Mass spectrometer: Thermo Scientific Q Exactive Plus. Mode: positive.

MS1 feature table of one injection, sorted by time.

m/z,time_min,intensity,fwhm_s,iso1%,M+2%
143.0702,0.84,3.6e6,4,-,-
153.0405,0.84,3.6e6,2,-,-
97.0283,0.84,3.4e6,4,-,-
155.0813,0.84,3.4e6,3,-,-
213.1230,0.84,3.2e6,3,-,-
203.0911,0.84,3.2e6,2,-,-
142.1225,0.84,3.2e6,2,-,-
280.1386,0.84,3.2e6,3,-,-
361.1710,0.84,3.2e6,2,-,-
246.0605,0.84,3.2e6,3,-,-
230.1518,0.84,3.2e6,2,-,-
283.1397,0.84,3.2e6,2,-,-
244.1291,0.84,3.1e6,3,-,-
132.1130,0.84,3.1e6,3,-,-
85.0284,0.84,3.1e6,3,-,-
304.1499,0.84,3.0e6,4,-,-
152.0539,0.84,3.0e6,2,-,-
168.1130,0.84,3.0e6,2,-,-
261.1444,0.84,3.0e6,2,-,-
305.0975,0.84,3.0e6,2,-,-
262.1284,0.84,2.9e6,2,-,-
233.1130,0.84,2.9e6,4,-,-
218.1022,0.84,2.7e6,3,-,-
302.1342,0.84,2.7e6,6,-,-
216.0977,0.84,2.6e6,3,-,-
255.1338,0.84,2.6e6,3,-,-
158.0923,0.84,2.5e6,3,-,-
115.0500,0.84,2.5e6,5,-,-
362.1553,0.84,2.5e6,3,-,-
330.1543,0.84,2.5e6,2,-,-
290.1344,0.84,2.5e6,3,-,-
305.1338,0.84,2.4e6,3,-,-
334.1238,0.84,2.4e6,3,-,-
142.0974,0.84,2.4e6,2,-,-
321.1288,0.84,2.3e6,3,-,-
242.1018,0.84,2.3e6,2,-,-
158.0811,0.84,2.3e6,3,-,-
128.0704,0.84,2.3e6,5,-,-
138.0911,0.84,2.2e6,2,-,-
274.1029,0.84,2.2e6,3,-,-
334.1603,0.84,2.2e6,3,-,-
418.1916,0.84,2.2e6,2,-,-
102.0912,0.84,2.2e6,3,-,-
348.1395,0.84,2.2e6,2,-,-
233.1492,0.84,2.1e6,3,-,-
434.1884,0.84,2.1e6,2,-,-
206.1020,0.84,2.0e6,3,-,-
95.0490,0.84,2.0e6,2,-,-
231.1451,0.84,1.9e6,2,-,-
172.0966,0.84,1.9e6,2,-,-
307.1495,0.84,1.9e6,3,-,-
235.1186,0.84,1.9e6,4,-,-
275.1236,0.84,1.9e6,3,-,-
318.1294,0.84,1.9e6,3,-,-
289.1387,0.84,1.8e6,2,-,-
259.1286,0.84,1.8e6,3,-,-
258.1084,0.84,1.7e6,3,-,-
348.1758,0.84,1.7e6,2,-,-
383.1549,0.84,1.7e6,2,-,-
311.1233,0.84,1.6e6,3,-,-
277.1393,0.84,1.6e6,4,-,-
246.1447,0.84,1.6e6,2,-,-
375.1867,0.84,1.6e6,2,-,-
312.1437,0.84,1.6e6,2,-,-
319.1132,0.84,1.5e6,3,-,-
184.0715,0.84,1.5e6,3,-,-
333.1398,0.84,1.5e6,3,-,-
364.1340,0.84,1.5e6,3,-,-
284.0987,0.84,1.5e6,2,-,-
129.1020,0.84,1.5e6,2,-,-
248.1126,0.84,1.4e6,3,-,-
347.1554,0.84,1.4e6,2,-,-
276.1076,0.84,1.4e6,2,-,-
228.0979,0.84,1.4e6,3,-,-
232.1288,0.84,1.4e6,2,-,-
240.0865,0.84,1.4e6,2,-,-
184.0602,0.84,1.4e6,2,-,-
269.1603,0.84,1.3e6,3,-,-
289.0913,0.84,1.3e6,3,-,-
300.1188,0.84,1.3e6,2,-,-
194.1175,0.84,1.2e6,2,-,-
202.1071,0.84,1.2e6,3,-,-
294.1180,0.84,1.2e6,5,-,-
292.1022,0.84,1.2e6,5,-,-
341.1449,0.84,1.2e6,2,-,-
378.1499,0.84,1.2e6,2,-,-
291.1548,0.84,1.2e6,2,-,-
288.1183,0.84,1.1e6,4,-,-
303.1185,0.84,1.1e6,3,-,-
276.1438,0.84,1.1e6,4,-,-
256.0812,0.84,1.1e6,3,-,-
200.1026,0.84,1.1e6,4,-,-
199.1075,0.84,1.1e6,2,-,-
287.1347,0.84,1.0e6,3,-,-
333.1766,0.84,1.0e6,4,-,-
330.0579,0.84,1.0e6,7,-,-
224.1279,0.84,1.0e6,3,-,-
490.2134,0.84,9.9e5,2,-,-
403.1707,0.84,9.9e5,2,-,-
111.0915,0.84,9.7e5,2,-,-
226.1183,0.84,9.7e5,3,-,-
431.2384,0.84,9.7e5,2,-,-
212.0914,0.84,9.3e5,2,-,-
174.1123,0.84,8.9e5,4,-,-
218.1134,0.84,8.8e5,6,-,-
127.0863,0.84,8.7e5,4,-,-
226.0703,0.84,8.6e5,2,-,-
256.1290,0.84,8.4e5,2,-,-
142.0860,0.84,8.4e5,4,-,-
216.1230,0.84,8.2e5,6,-,-
198.0758,0.84,8.2e5,2,-,-
221.1019,0.84,8.0e5,3,-,-
200.0914,0.84,7.8e5,4,-,-
303.1295,0.84,7.5e5,4,-,-
185.0918,0.84,7.2e5,6,-,-
156.0653,0.84,6.9e5,4,-,-
214.0701,0.84,6.2e5,6,-,-
391.1814,0.84,6.0e5,6,-,-
284.1237,0.84,5.9e5,5,-,-
271.1283,0.84,5.7e5,5,-,-
188.1279,0.84,5.4e5,3,-,-
238.0920,0.84,5.4e5,8,-,-
261.1077,0.84,5.1e5,4,-,-
190.0707,0.85,3.4e6,3,-,-
294.1542,0.85,1.9e6,4,-,-
426.1603,0.85,1.8e6,3,-,-
235.0748,0.85,7.1e5,4,-,-
111.0439,0.85,4.8e5,4,-,-
367.0952,0.89,2.3e6,5,20,-
160.0423,0.89,6.4e5,5,-,-
268.1539,0.90,3.6e6,8,-,-
323.1054,0.90,1.4e6,5,-,-
279.1335,0.90,1.3e6,6,-,-
335.1806,0.90,1.2e6,4,-,-
456.2067,0.90,1.1e6,5,-,-
422.0773,0.90,1.1e6,4,-,-
282.1907,0.90,9.8e5,4,-,-
173.1646,0.90,8.0e5,5,-,-
532.2589,0.90,7.8e5,5,-,-
129.0656,0.90,7.3e5,6,-,-
196.1540,0.90,5.0e5,5,-,-
217.1545,0.92,2.5e6,5,12,-
151.0963,0.92,2.4e6,5,9,-
203.0312,0.92,1.6e6,5,-,-
127.0500,0.92,9.8e5,6,-,-
228.0828,0.92,9.3e5,5,29,-
168.1229,0.92,6.0e5,5,-,-
455.1586,0.92,5.0e5,5,-,-
267.1699,0.92,4.4e5,3,-,-
173.1283,0.93,5.0e5,7,-,-
237.1229,0.93,4.7e5,5,-,-
293.0530,0.93,4.4e5,6,-,-
247.0576,0.94,1.1e6,6,-,-
120.0806,0.95,3.6e6,3,-,-
233.0783,0.95,9.0e5,5,-,-
195.1225,0.97,1.7e6,10,9,-
290.0867,0.98,6.2e5,8,-,-
191.0911,0.98,4.4e5,8,-,-
240.1802,1.01,4.8e5,11,-,-
98.5119,1.02,3.3e6,13,-,-
88.0756,1.02,2.0e6,22,-,-
110.0199,1.02,6.6e5,11,-,-
113.9636,1.03,1.8e6,17,-,-
182.0289,1.03,1.4e6,10,5,-
168.0133,1.05,4.8e5,19,-,-
128.9506,1.12,4.8e5,18,-,-
172.9769,1.13,8.1e5,17,-,-
159.9691,1.21,5.7e5,14,-,-
109.1011,1.22,7.5e5,230,-,-
131.1178,1.23,1.5e6,4,-,-
141.9585,1.23,9.4e5,136,3,-
182.9850,1.23,5.5e5,36,5,21
370.1708,1.25,4.6e5,4,-,-
115.0501,1.26,3.2e6,2,-,-
123.0551,1.26,2.5e6,2,-,-
342.1390,1.26,2.3e6,4,16,-
97.0283,1.26,2.1e6,3,-,-
247.1286,1.26,2.0e6,2,-,-
158.0447,1.26,1.7e6,2,-,-
174.0760,1.26,1.5e6,3,-,-
203.1388,1.26,1.5e6,4,-,-
134.0446,1.26,1.5e6,4,-,-
278.1233,1.26,1.4e6,3,-,-
112.0392,1.26,1.2e6,2,-,-
168.0654,1.26,1.1e6,3,-,-
305.1339,1.26,1.0e6,2,-,-
155.0814,1.26,9.1e5,2,-,-
218.1022,1.26,8.3e5,3,-,-
172.0967,1.26,7.9e5,3,-,-
294.1180,1.26,7.2e5,2,-,-
246.1083,1.26,7.2e5,3,-,-
248.1128,1.26,6.8e5,2,-,-
289.0913,1.26,6.4e5,3,-,-
277.1029,1.26,6.4e5,2,-,-
216.0978,1.26,6.3e5,2,-,-
98.0599,1.26,6.0e5,4,-,-
442.1914,1.26,5.8e5,2,-,-
88.0392,1.26,5.2e5,3,-,-
95.0602,1.26,5.1e5,2,-,-
121.0316,1.26,5.0e5,15,-,-
222.1124,1.26,5.0e5,5,-,-
201.0865,1.26,4.8e5,3,-,-
219.0975,1.26,4.7e5,2,-,-
131.0702,1.26,4.6e5,36,-,-
144.1382,1.26,4.5e5,3,-,-
378.1756,1.26,4.5e5,2,-,-
116.0527,1.27,2.8e6,4,11,-
102.0548,1.27,2.6e6,3,-,-
215.1389,1.27,2.2e6,5,-,-
143.0702,1.27,2.1e6,3,-,-
85.0285,1.27,1.8e6,3,-,-
84.0444,1.27,1.6e6,6,-,-
188.0915,1.27,1.2e6,3,-,-
158.0923,1.27,1.1e6,4,-,-
114.0548,1.27,1.0e6,4,-,-
131.0337,1.27,9.0e5,3,-,-
320.1448,1.27,8.2e5,3,-,-
219.1338,1.27,7.8e5,6,-,-
325.1126,1.27,7.2e5,3,-,-
205.0827,1.27,6.3e5,2,-,-
232.0814,1.27,6.0e5,3,-,-
206.1019,1.27,5.6e5,3,-,-
107.0701,1.27,5.3e5,3,-,-
103.0388,1.27,5.1e5,6,-,-
292.1023,1.27,5.1e5,2,-,-
184.0603,1.27,5.0e5,4,-,-
242.0423,1.29,9.0e5,6,-,-
188.1153,1.29,7.4e5,3,-,-
132.0653,1.29,4.7e5,4,-,-
268.0925,1.30,4.4e5,3,-,-
172.0603,1.31,1.1e6,4,-,-
228.0268,1.31,4.5e5,4,-,-
371.1444,1.33,1.7e6,5,18,-
91.0541,1.34,2.8e6,4,7,-
385.1599,1.34,1.9e6,5,18,-
162.0759,1.34,1.5e6,5,-,-
330.1543,1.34,1.0e6,3,-,-
144.0654,1.34,8.8e5,5,-,-
268.1036,1.34,7.4e5,4,-,-
582.2381,1.34,7.1e5,5,29,-
274.1030,1.34,6.6e5,7,-,-
161.0808,1.34,5.2e5,4,-,-
103.0540,1.34,5.0e5,16,-,-
318.1193,1.34,4.9e5,5,-,-
95.0490,1.35,1.6e6,5,-,-
486.1708,1.35,1.5e6,4,23,7
167.0894,1.35,9.9e5,20,-,-
363.1545,1.35,9.7e5,3,-,-
233.1493,1.35,8.7e5,5,11,-
107.0489,1.35,5.8e5,7,-,-
305.0975,1.37,3.0e6,5,11,-
205.1181,1.37,1.6e6,5,8,-
240.1802,1.37,8.4e5,17,11,-
235.0745,1.38,7.7e5,4,-,-
264.0897,1.38,5.9e5,5,-,-
176.0915,1.38,5.8e5,5,-,-
249.0537,1.38,4.7e5,9,-,-
426.1599,1.38,4.4e5,6,-,-
142.1225,1.39,1.8e6,5,9,-
420.1240,1.39,4.8e5,6,19,-
142.0973,1.40,1.2e6,5,-,-
232.1289,1.42,9.7e5,5,-,-
221.0916,1.42,4.6e5,5,-,-
88.0756,1.43,2.4e6,12,-,-
195.1225,1.43,1.4e6,38,12,-
246.1445,1.43,1.0e6,4,11,-
262.0377,1.43,8.2e5,5,-,-
242.1020,1.43,7.3e5,5,-,-
189.1231,1.44,1.8e6,5,11,-
252.1087,1.44,8.2e5,5,-,-
226.1548,1.46,2.1e6,5,12,-
284.0986,1.46,1.7e6,5,10,-
294.1179,1.46,1.4e6,5,13,-
276.1075,1.46,7.9e5,5,11,-
147.0762,1.47,2.1e6,5,6,-
129.0657,1.47,1.5e6,5,-,-
241.1543,1.47,1.3e6,22,14,-
94.0650,1.47,6.0e5,6,-,-
134.1084,1.47,5.3e5,5,-,-
206.1021,1.47,5.2e5,5,-,-
118.0861,1.48,3.3e6,7,-,-
132.0963,1.48,1.9e6,8,4,-
269.0877,1.48,8.6e5,5,11,-
132.0946,1.48,6.4e5,15,10,-
319.1131,1.49,1.1e6,5,16,7
129.1020,1.49,6.2e5,5,-,-
219.1338,1.51,3.4e6,5,10,-
138.0912,1.51,1.3e6,6,9,-
334.1602,1.52,6.7e5,6,12,-
151.0612,1.53,9.1e5,6,-,-
233.1129,1.55,1.4e6,5,11,-
294.1542,1.57,1.6e6,12,12,-
132.1058,1.59,1.9e6,8,-,-
230.1133,1.59,8.9e5,7,11,-
160.0966,1.61,1.3e6,8,8,-
384.1216,1.61,5.0e5,6,18,-
152.0565,1.62,3.1e6,6,4,-
261.1442,1.62,1.8e6,12,12,-
268.1037,1.62,1.2e6,6,10,-
220.1178,1.62,9.2e5,41,-,-
153.0656,1.64,8.6e5,8,9,-
127.0500,1.65,1.4e6,6,6,-
146.0810,1.69,4.4e5,11,-,-
182.0672,1.70,1.1e6,7,6,-
88.0757,1.71,3.5e6,16,-,-
184.0603,1.74,4.5e5,10,-,-
140.0341,1.75,4.5e5,8,-,-
233.1032,1.80,1.3e6,6,11,-
168.1230,1.82,1.2e6,8,6,-
89.0597,1.82,5.5e5,17,-,-
196.1541,1.83,3.2e6,9,8,-
118.0861,1.87,2.4e6,7,-,-
210.1334,1.87,4.6e5,7,-,-
434.1885,1.89,8.5e5,6,19,9
203.1389,1.96,5.9e5,8,9,-
118.0861,2.01,2.8e6,31,-,-
223.0712,2.06,5.5e5,7,12,-
204.0866,2.07,7.8e5,8,9,-
367.0955,2.27,3.4e6,7,17,4
120.0807,2.27,1.3e6,4,-,-
323.1057,2.27,8.0e5,7,17,5
340.1323,2.27,5.4e5,8,15,-
160.0424,2.27,4.9e5,8,-,-
135.0651,2.29,4.9e5,12,-,-
217.1546,2.31,1.7e6,7,10,-
173.1284,2.31,1.1e6,10,8,-
247.1286,2.35,8.5e5,9,10,-
237.0868,2.37,5.0e5,9,13,-
362.1553,2.38,8.7e5,8,17,-
167.0563,2.39,7.8e5,10,8,-
311.1234,2.43,6.0e5,8,21,-
103.0541,2.44,1.5e6,5,-,-
215.1390,2.44,8.7e5,34,13,-
279.1008,2.47,4.6e5,8,-,-
173.1647,2.50,5.3e5,16,9,-
166.0787,2.53,4.7e5,9,-,-
99.5122,2.53,4.5e5,80,-,-
103.0541,2.54,2.7e6,6,-,-
100.0789,2.56,1.6e6,10,-,-
118.0861,2.60,3.0e6,13,-,-
145.1334,2.60,1.2e6,24,-,-
127.0500,2.61,1.1e6,12,7,-
120.0760,2.61,4.5e5,4,-,-
166.0788,2.62,7.2e5,7,-,-
166.0919,2.65,6.7e5,10,-,-
118.0862,2.67,3.2e6,36,-,-
158.9613,2.67,9.1e5,226,4,-
149.0596,2.67,1.0e6,11,11,-
91.0541,2.67,8.9e5,15,10,-
131.0490,2.69,1.7e6,11,10,-
107.0490,2.69,1.2e6,16,-,-
167.0834,2.69,6.1e5,10,-,-
98.5120,2.73,2.7e6,482,-,-
88.0757,2.73,2.5e6,38,-,-
384.1218,2.74,2.3e6,9,19,4
219.1338,2.75,5.2e5,8,10,-
139.9821,2.80,5.2e5,239,-,-
191.0913,2.83,7.6e5,10,8,-
254.1597,2.84,1.3e6,11,9,-
203.1390,3.00,6.8e5,9,10,-
160.0968,3.04,4.5e5,12,-,-
233.1495,3.19,9.5e5,8,11,-
227.1026,3.19,6.0e5,10,-,-
219.1340,3.20,7.0e5,8,9,-
189.1232,3.21,3.5e6,8,8,-
188.0706,3.23,5.6e5,80,-,-
158.0812,3.26,1.3e6,32,7,-
205.0971,3.26,8.4e5,84,-,-
247.1288,3.33,1.1e6,8,10,-
243.1339,3.35,1.7e6,8,12,-
212.1492,3.38,6.6e5,11,8,-
258.0906,3.47,2.9e6,9,10,4
254.1597,3.49,2.4e6,9,11,-
209.1019,3.50,1.0e6,9,8,-
113.9637,3.51,1.3e6,5,-,-
113.9637,3.59,1.2e6,7,-,-
100.0756,3.62,3.3e6,8,-,-
88.0758,3.62,2.1e6,3,-,-
203.1390,3.63,1.0e6,6,8,-
91.0389,3.63,6.0e5,14,-,-
268.1542,3.64,2.7e6,7,14,-
256.0749,3.66,1.3e6,10,10,4
189.1233,3.68,1.3e6,6,8,-
233.1496,3.69,6.6e5,7,11,-
348.1763,3.69,5.0e5,8,16,-
88.0758,3.71,2.1e6,9,-,-
118.0862,3.74,2.6e6,155,-,-
100.0757,3.77,3.0e6,26,-,-
229.1548,3.77,4.5e5,9,11,-
340.1325,3.78,3.3e6,6,15,5
228.0834,3.78,7.5e5,5,20,-
323.1059,3.78,6.6e5,6,15,4
247.1288,3.82,2.6e6,6,10,5
88.0758,3.84,2.1e6,5,-,-
208.0605,3.87,2.4e6,6,10,-
162.0550,3.88,6.7e5,6,8,-
261.1446,3.90,2.7e6,5,11,1
243.1340,3.90,9.2e5,5,13,-
105.0699,3.92,2.9e6,5,-,-
88.0758,3.92,2.1e6,6,-,-
